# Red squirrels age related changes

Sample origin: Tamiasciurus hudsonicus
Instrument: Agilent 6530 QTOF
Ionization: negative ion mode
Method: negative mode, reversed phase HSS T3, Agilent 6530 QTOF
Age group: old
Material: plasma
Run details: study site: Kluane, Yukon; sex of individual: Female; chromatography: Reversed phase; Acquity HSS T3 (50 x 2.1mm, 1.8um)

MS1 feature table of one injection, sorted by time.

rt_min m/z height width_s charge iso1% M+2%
22.62 615.375 3.7e3 3 - - -
22.62 738.437 2.6e3 5 - - -
22.62 548.299 2.4e3 3 - - -
22.62 538.351 2.1e3 3 - - -
22.62 816.473 1.7e3 5 - - -
22.62 788.507 1.7e3 3 - - -
22.62 793.452 1.6e3 4 - - -
22.62 616.369 1.5e3 2 - - -
22.63 299.225 6.9e3 4 1 20 -
22.63 614.365 5.7e3 3 - - -
22.63 708.411 5.1e3 5 - - -
22.63 726.451 4.4e3 4 1 51 -
22.63 841.581 4.0e3 2 - - -
22.63 728.430 3.4e3 4 1 54 -
22.63 696.404 3.2e3 2 1 56 -
22.63 750.430 2.8e3 3 1 52 -
22.63 826.480 2.7e3 8 - - -
22.63 678.400 2.7e3 4 1 45 -
22.63 766.451 2.6e3 8 - - -
22.63 621.410 2.5e3 3 - - -
22.63 718.418 2.3e3 5 1 50 -
22.63 353.195 2.1e3 5 - - -
22.63 882.527 2.0e3 7 1 60 -
22.63 776.450 2.0e3 6 - - -
22.63 745.577 1.9e3 2 - - -
22.63 818.483 1.8e3 12 - - -
22.63 483.312 1.7e3 5 - - -
22.63 840.483 1.6e3 8 - - -
22.63 792.461 1.6e3 9 - - -
22.64 599.507 6.8e3 4 1 50 -
22.64 634.384 6.7e3 4 - - -
22.64 585.491 6.7e3 3 1 40 -
22.64 704.406 6.2e3 3 1 55 -
22.64 353.146 4.8e3 2 - - -
22.64 426.170 4.2e3 3 1 43 -
22.64 529.423 3.9e3 2 - - -
22.64 922.535 3.9e3 4 1 52 -
22.64 450.301 3.1e3 4 - - -
22.64 712.409 3.1e3 4 - - -
22.64 888.539 2.6e3 4 - - -
22.64 790.450 2.6e3 8 1 50 -
22.64 609.368 2.5e3 3 - - -
22.64 764.447 2.5e3 3 - - -
22.64 382.146 2.0e3 2 - - -
22.64 744.433 2.0e3 3 - - -
22.64 440.152 1.8e3 4 - - -
22.64 748.443 1.5e3 7 - - -
22.65 692.414 9.7e3 3 1 40 41
22.65 622.378 7.9e3 3 - - -
22.65 593.275 6.8e3 7 1 40 -
22.65 542.338 4.7e3 3 1 38 -
22.65 890.550 3.8e3 2 - - -
22.65 464.313 3.4e3 3 - - -
22.65 906.537 3.4e3 5 1 51 63
22.65 620.367 3.4e3 5 - - -
22.65 904.532 3.1e3 4 1 53 -
22.65 874.525 3.0e3 4 1 57 -
22.65 690.409 2.5e3 4 - - -
22.65 642.377 2.2e3 4 - - -
22.65 309.205 2.2e3 3 - - -
22.65 916.552 2.0e3 3 - - -
22.65 896.526 1.9e3 5 - - -
22.65 902.525 1.9e3 8 - - -
22.65 932.545 1.9e3 4 1 61 79
22.65 774.452 1.8e3 4 - - -
22.65 912.540 1.8e3 4 - - -
22.65 898.533 1.8e3 6 1 58 -
22.65 650.385 1.7e3 4 - - -
22.65 372.118 1.6e3 3 - - -
22.65 828.491 1.6e3 6 - - -
22.65 918.535 1.6e3 5 1 55 107
22.65 946.539 1.6e3 4 - - -
22.65 772.432 1.5e3 2 - - -
22.65 651.417 1.5e3 3 - - -
22.65 323.223 9.1e3 3 1 20 -
22.65 672.372 4.9e3 3 1 38 -
22.65 716.415 4.6e3 6 1 50 -
22.65 401.148 2.9e3 4 - - -
22.65 683.401 2.6e3 3 - - -
22.65 900.517 2.3e3 4 - - -
22.65 720.413 2.2e3 5 - - -
22.65 492.317 2.1e3 8 - - -
22.65 461.327 2.0e3 4 - - -
22.65 375.274 2.0e3 3 - - -
22.65 858.504 2.0e3 3 1 66 -
22.65 752.448 1.9e3 5 1 59 105
22.65 872.520 1.9e3 5 1 53 -
22.65 864.535 1.8e3 6 - - -
22.65 870.518 1.5e3 5 - - -
22.66 706.403 4.5e3 3 - - -
22.66 675.410 3.6e3 4 - - -
22.66 618.379 3.5e3 3 - - -
22.66 670.395 2.4e3 4 1 58 -
22.66 307.226 2.0e3 2 - - -
22.66 717.543 1.9e3 2 - - -
22.67 730.397 8.5e3 2 1 57 -
22.67 940.657 7.0e3 3 1 56 -
22.67 401.290 6.6e3 2 - - -
22.67 705.374 5.3e3 2 - - -
22.67 892.561 5.0e3 4 1 58 -
22.67 474.173 4.4e3 3 1 29 -
22.67 684.407 4.2e3 4 - - -
22.67 939.589 3.7e3 3 - - -
22.67 686.382 3.6e3 3 1 60 -
22.67 800.572 3.2e3 3 1 54 -
22.67 681.509 2.6e3 2 - - -
22.67 373.311 2.2e3 4 - - -
22.67 986.614 2.1e3 2 - - -
22.67 652.391 2.1e3 5 - - -
22.67 488.152 2.0e3 4 - - -
22.68 657.510 7.7e3 3 1 45 -
22.68 654.311 4.5e3 5 - - -
22.68 745.567 2.4e3 2 - - -
22.68 775.450 2.3e3 2 - - -
22.68 579.438 2.1e3 3 - - -
22.68 285.244 1.9e3 6 - - -
22.68 747.566 1.7e3 4 - - -
22.69 355.286 4.4e3 3 - - -
22.69 506.329 2.4e3 5 1 43 -
22.70 517.356 6.0e3 3 1 33 -
22.70 605.443 5.3e3 4 - - -
22.70 596.358 4.2e3 4 1 43 -
22.70 440.345 1.5e3 5 - - -
22.70 508.342 1.0e4 5 1 29 -
22.70 287.223 2.3e3 2 - - -
22.70 766.463 2.2e3 4 - - -
22.70 610.470 1.8e3 6 - - -
22.71 610.375 7.2e3 3 - - -
22.71 291.233 6.4e3 3 - - -
22.71 255.232 2.2e3 2 - - -
22.71 987.609 1.8e3 3 - - -
22.71 802.485 1.6e3 4 - - -
22.72 674.522 1.6e3 2 - - -
22.73 659.507 5.8e3 4 1 48 -
22.73 734.423 5.5e3 2 - - -
22.73 548.299 2.8e3 4 - - -
22.73 868.530 2.5e3 4 - - -
22.73 476.187 2.2e3 2 - - -
22.73 673.519 2.2e3 3 - - -
22.73 834.501 2.0e3 5 - - -
22.73 830.508 1.8e3 4 - - -
22.74 666.398 1.0e4 4 1 52 -
22.74 299.259 9.1e3 3 1 21 -
22.74 710.423 8.6e3 3 1 72 32
22.74 944.643 5.9e3 3 1 96 54
22.74 690.404 4.8e3 4 1 63 -
22.74 685.407 3.5e3 3 - - -
22.74 754.450 3.5e3 3 1 54 -
22.74 550.355 3.1e3 4 - - -
22.74 403.159 2.9e3 3 - - -
22.74 842.493 2.8e3 18 - - -
22.74 942.631 1.7e3 4 - - -
22.74 816.484 1.6e3 6 - - -
22.74 970.643 1.6e3 3 - - -
22.75 919.630 9.4e3 3 - - -
22.75 503.374 6.4e3 2 - - -
22.75 871.574 3.5e3 2 - - -
22.75 429.303 3.3e3 2 - - -
22.75 673.436 2.8e3 5 - - -
22.75 426.306 2.5e3 3 - - -
22.75 735.437 2.3e3 5 - - -
22.75 697.435 1.9e3 4 - - -
22.75 760.445 1.5e3 9 - - -
22.75 862.541 9.0e3 4 1 52 -
22.75 455.335 8.9e3 4 1 29 17
22.75 921.648 8.3e3 5 - - -
22.75 466.167 7.9e3 5 1 32 -
22.75 453.353 7.3e3 5 1 32 -
22.75 321.176 6.9e3 4 - - -
22.75 589.447 4.4e3 5 1 40 -
22.75 603.431 3.4e3 5 - - -
22.75 465.334 3.1e3 3 - - -
22.75 467.341 3.0e3 4 - - -
22.75 609.471 3.0e3 7 - - -
22.75 128.950 2.6e3 4 - - -
22.75 452.337 2.6e3 4 - - -
22.75 680.401 2.5e3 5 1 62 -
22.75 672.423 2.1e3 8 - - -
22.75 988.672 2.1e3 2 - - -
22.75 660.400 2.0e3 3 - - -
22.75 623.446 2.0e3 5 - - -
22.75 117.929 2.0e3 4 - - -
22.75 923.623 2.0e3 2 - - -
22.75 477.333 1.9e3 2 - - -
22.75 463.330 1.8e3 6 - - -
22.75 762.469 1.8e3 4 1 59 -
22.75 479.342 1.8e3 4 - - -
22.75 353.187 1.8e3 4 - - -
22.75 768.463 1.7e3 6 - - -
22.75 857.520 1.6e3 3 - - -
22.75 775.543 1.5e3 2 - - -
22.75 110.976 1.5e3 3 - - -
22.75 925.634 1.5e3 3 - - -
22.76 415.208 8.3e3 5 1 21 -
22.76 369.243 7.8e3 3 - - -
22.76 662.401 7.4e3 6 - - -
22.76 663.400 6.5e3 5 1 50 30
22.76 459.296 4.7e3 5 1 29 -
22.76 368.250 4.7e3 4 - - -
22.76 436.124 4.3e3 3 - - -
